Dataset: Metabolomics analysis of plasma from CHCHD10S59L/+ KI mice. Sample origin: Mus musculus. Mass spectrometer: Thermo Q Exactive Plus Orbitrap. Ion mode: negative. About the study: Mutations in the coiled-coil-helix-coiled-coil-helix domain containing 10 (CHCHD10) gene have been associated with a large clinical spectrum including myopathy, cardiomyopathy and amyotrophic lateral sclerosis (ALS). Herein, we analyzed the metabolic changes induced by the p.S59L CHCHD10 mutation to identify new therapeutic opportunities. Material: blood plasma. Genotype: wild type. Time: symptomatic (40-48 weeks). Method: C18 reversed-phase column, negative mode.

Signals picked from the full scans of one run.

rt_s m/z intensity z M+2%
50 156.027 2.5e5 - -
50 277.059 2.4e5 - -
50 429.011 2.4e5 - -
50 433.960 2.1e5 - -
50 365.973 2.0e5 - -
50 577.912 2.0e5 - -
50 359.120 9.7e5 1 -
50 266.037 6.3e5 - -
50 214.023 4.0e5 - -
50 99.044 2.8e5 - -
50 425.963 2.5e5 - -
50 376.999 2.4e5 - -
50 112.050 1.8e5 - -
50 375.103 1.8e5 - -
50 438.077 7.2e5 - -
50 386.063 4.6e5 - -
50 78.957 4.6e5 - -
50 99.924 3.6e5 - -
50 389.923 3.5e5 - -
50 97.028 3.3e5 - -
50 307.064 2.5e5 - -
50 227.077 2.3e5 - -
50 387.166 2.3e5 - -
50 221.067 1.6e5 - -
50 83.013 7.1e5 - -
50 58.005 7.0e5 - -
50 338.888 5.4e5 - -
50 115.039 4.4e5 - -
50 73.028 4.0e5 - -
50 182.056 3.9e5 - -
50 112.015 3.4e5 - -
50 354.862 3.0e5 - -
50 502.001 2.5e5 - -
50 103.039 2.3e5 - -
50 390.902 1.9e5 - -
50 125.035 1.9e5 - -
50 374.032 1.6e5 - -
50 402.026 1.6e5 - -
51 305.961 1.0e6 - -
51 261.023 1.0e6 - -
51 99.008 9.9e5 - -
51 267.084 6.1e5 - -
51 373.949 5.8e5 - -
51 354.152 5.0e5 - -
51 263.039 4.6e5 - -
51 381.111 4.3e5 - -
51 411.115 4.1e5 - -
51 184.915 3.3e5 - -
51 321.936 3.0e5 - -
51 406.876 2.8e5 - -
51 349.095 2.4e5 - -
51 171.946 2.4e5 - -
51 376.973 2.3e5 - -
51 334.064 2.3e5 - -
51 339.131 2.3e5 - -
51 308.986 2.0e5 - -
51 228.069 1.8e5 - -
51 145.838 1.6e5 - -
51 127.050 1.0e6 - -
51 128.034 9.4e5 - -
51 270.901 7.9e5 - -
51 284.099 7.4e5 - -
51 250.021 7.1e5 - -
51 129.018 5.3e5 - -
51 322.914 5.3e5 - -
51 285.082 4.1e5 - -
51 253.948 3.7e5 - -
51 311.130 3.6e5 - -
51 147.029 3.5e5 - -
51 293.012 3.1e5 - -
51 479.103 2.9e5 - -
51 318.009 2.5e5 - -
51 111.008 2.4e5 - -
51 205.052 2.2e5 - -
51 322.063 2.0e5 - -
51 270.092 2.0e5 - -
51 209.066 2.0e5 - -
51 72.008 1.8e5 - -
51 323.038 1.8e5 - -
51 422.851 1.8e5 - -
51 329.011 1.7e5 - -
51 307.115 9.3e5 - -
51 389.134 7.3e5 - -
51 334.039 4.0e5 - -
51 107.034 3.8e5 - -
51 480.019 3.7e5 - -
51 414.976 3.5e5 - -
51 79.956 3.4e5 - -
51 244.963 3.1e5 - -
51 350.012 3.1e5 - -
51 103.919 3.0e5 - -
51 215.991 3.0e5 - -
51 402.063 2.8e5 - -
51 301.009 2.8e5 - -
51 399.001 2.5e5 - -
51 243.084 2.4e5 - -
51 418.000 1.6e5 - -
51 292.970 1.6e5 - -
52 160.061 9.5e5 - -
52 214.048 9.3e5 - -
